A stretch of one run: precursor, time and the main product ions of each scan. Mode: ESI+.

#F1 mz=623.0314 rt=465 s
vs, > 50 %:
540.005; 623.032
s, 15–50 %:
289.943; 331.953; 351.960; 393.971; 413.979; 415.971; 455.988; 475.994; 477.989; 558.014

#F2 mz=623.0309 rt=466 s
vs, > 50 %:
540.008; 623.032
s, 15–50 %:
125.992; 269.937; 289.945; 331.954; 351.961; 393.973; 413.978; 415.974; 455.988; 475.993; 477.991; 558.019

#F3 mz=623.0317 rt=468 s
vs, > 50 %:
477.989; 540.005; 623.032
s, 15–50 %:
291.937; 331.954; 351.961; 393.971; 413.978; 415.972; 455.987; 475.992; 558.022

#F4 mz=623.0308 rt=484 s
vs, > 50 %:
540.005; 623.032
s, 15–50 %:
125.992; 289.943; 331.952; 351.960; 393.971; 413.978; 415.973; 455.986; 475.995; 477.990; 558.016
m, 4–15 %:
457.985

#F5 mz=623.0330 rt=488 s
vs, > 50 %:
540.008; 623.031
s, 15–50 %:
289.944; 331.953; 393.971; 413.979; 415.973; 455.987; 475.992; 477.991; 558.015
m, 4–15 %:
125.991; 269.937; 351.959

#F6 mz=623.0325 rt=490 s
vs, > 50 %:
540.006; 623.030
s, 15–50 %:
289.944; 331.953; 351.959; 393.970; 413.976; 415.971; 455.986; 475.995; 477.989; 558.017
m, 4–15 %:
125.991; 290.926

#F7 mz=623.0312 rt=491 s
vs, > 50 %:
540.006; 623.030
s, 15–50 %:
289.944; 331.954; 351.959; 393.971; 413.976; 455.988; 475.994; 477.989; 558.016
m, 4–15 %:
415.975

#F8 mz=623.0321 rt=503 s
vs, > 50 %:
540.006; 623.033
s, 15–50 %:
289.943; 331.954; 393.971; 455.989; 475.993; 477.991; 558.018
m, 4–15 %:
125.992; 269.938

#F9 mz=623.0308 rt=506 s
vs, > 50 %:
540.006; 623.033
s, 15–50 %:
331.955; 351.961; 393.972; 413.977; 415.974; 455.988; 475.997; 477.989; 558.019
m, 4–15 %:
269.937; 289.944

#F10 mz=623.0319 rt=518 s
vs, > 50 %:
540.006; 623.029
s, 15–50 %:
269.938; 289.941; 331.954; 351.960; 393.971; 413.977; 415.970; 455.986; 475.994; 477.992; 558.016

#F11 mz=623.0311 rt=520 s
vs, > 50 %:
540.007; 623.030
s, 15–50 %:
125.992; 269.939; 289.944; 331.952; 393.971; 413.977; 415.971; 455.988; 475.994; 477.989; 558.016

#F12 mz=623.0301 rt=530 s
vs, > 50 %:
540.007; 623.031
s, 15–50 %:
331.954; 351.959; 393.971; 413.977; 415.973; 455.988; 475.995; 477.990; 558.017

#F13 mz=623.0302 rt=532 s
vs, > 50 %:
540.007; 623.031
s, 15–50 %:
331.953; 351.962; 393.971; 413.979; 415.973; 455.986; 475.992; 477.988; 558.017
m, 4–15 %:
125.992

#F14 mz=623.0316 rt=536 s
vs, > 50 %:
540.006; 623.030
s, 15–50 %:
331.953; 393.971; 413.978; 415.972; 455.988; 475.995; 477.990; 558.018

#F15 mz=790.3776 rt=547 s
vs, > 50 %:
105.070; 387.181; 409.162
s, 15–50 %:
121.065; 404.207
m, 4–15 %:
106.073; 129.054; 147.065; 267.123; 388.183; 405.211
w, ≤ 4 %:
69.034; 91.040; 111.044; 122.068; 268.127; 286.097

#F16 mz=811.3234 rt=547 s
vs, > 50 %:
409.162; 425.143
s, 15–50 %:
410.166
m, 4–15 %:
426.146
w, ≤ 4 %:
411.167; 427.139

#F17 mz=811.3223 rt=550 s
vs, > 50 %:
409.162; 425.139
s, 15–50 %:
410.165; 426.142
w, ≤ 4 %:
427.139

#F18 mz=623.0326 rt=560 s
vs, > 50 %:
540.008; 623.032
s, 15–50 %:
125.992; 331.953; 351.961; 393.973; 409.163; 413.977; 415.974; 455.988; 475.995; 477.988; 558.016

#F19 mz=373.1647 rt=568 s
vs, > 50 %:
119.049; 292.202; 302.187
s, 15–50 %:
208.143; 209.129; 218.128; 275.174

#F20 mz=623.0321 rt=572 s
vs, > 50 %:
393.972; 540.008; 623.032
s, 15–50 %:
331.954; 351.960; 413.979; 415.973; 455.987; 475.995; 477.988; 558.016

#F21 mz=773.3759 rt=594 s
vs, > 50 %:
331.130; 387.192
s, 15–50 %:
332.134; 388.195
m, 4–15 %:
119.049; 175.015; 231.078; 267.122; 275.068; 773.376
w, ≤ 4 %:
83.049; 101.060; 105.070

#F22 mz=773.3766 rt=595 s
vs, > 50 %:
331.130; 387.193
s, 15–50 %:
332.134; 388.197
m, 4–15 %:
119.049; 175.015; 231.078; 267.123; 275.068
w, ≤ 4 %:
83.049; 773.375

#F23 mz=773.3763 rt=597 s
vs, > 50 %:
331.130; 387.193
s, 15–50 %:
388.196
m, 4–15 %:
119.048; 175.015; 231.077; 267.123; 275.069; 332.134

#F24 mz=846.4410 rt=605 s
vs, > 50 %:
119.085; 415.211; 437.194
s, 15–50 %:
135.080; 432.238
m, 4–15 %:
120.089; 129.054; 147.065; 281.138; 416.215; 433.241
w, ≤ 4 %:
107.085; 111.043; 136.082; 233.076; 282.141; 300.110

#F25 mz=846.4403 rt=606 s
vs, > 50 %:
119.085; 437.193
s, 15–50 %:
135.080; 415.211; 432.238
m, 4–15 %:
120.088; 129.055; 147.065; 281.138; 416.215; 433.240
w, ≤ 4 %:
107.085; 111.044; 133.064; 136.084; 233.075; 300.113; 438.199

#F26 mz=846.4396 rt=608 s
vs, > 50 %:
119.085; 415.211; 437.193
s, 15–50 %:
135.080; 432.237
m, 4–15 %:
120.089; 129.054; 147.065; 281.139; 416.214; 433.241
w, ≤ 4 %:
133.065; 136.083; 300.113; 417.217; 438.196

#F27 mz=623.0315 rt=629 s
vs, > 50 %:
540.005; 623.030
s, 15–50 %:
331.954; 351.960; 393.970; 413.975; 415.972; 455.986; 475.993; 477.989; 558.018

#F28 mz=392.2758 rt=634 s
vs, > 50 %:
392.277
m, 4–15 %:
149.023

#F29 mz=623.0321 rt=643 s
vs, > 50 %:
540.006; 623.033
s, 15–50 %:
331.954; 393.971; 413.977; 415.970; 455.988; 475.995; 477.990; 558.016

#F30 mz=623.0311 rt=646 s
vs, > 50 %:
540.006; 623.031
s, 15–50 %:
331.955; 351.959; 393.969; 455.988; 475.992; 477.992; 558.015

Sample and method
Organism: Burkholderia cenocepacia
Mass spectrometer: impact II
Sample: medium: M9 minimal medium; method: positive mode, impact II; extract: ethyl acetate; strain: J2315; genotype: wild type
Data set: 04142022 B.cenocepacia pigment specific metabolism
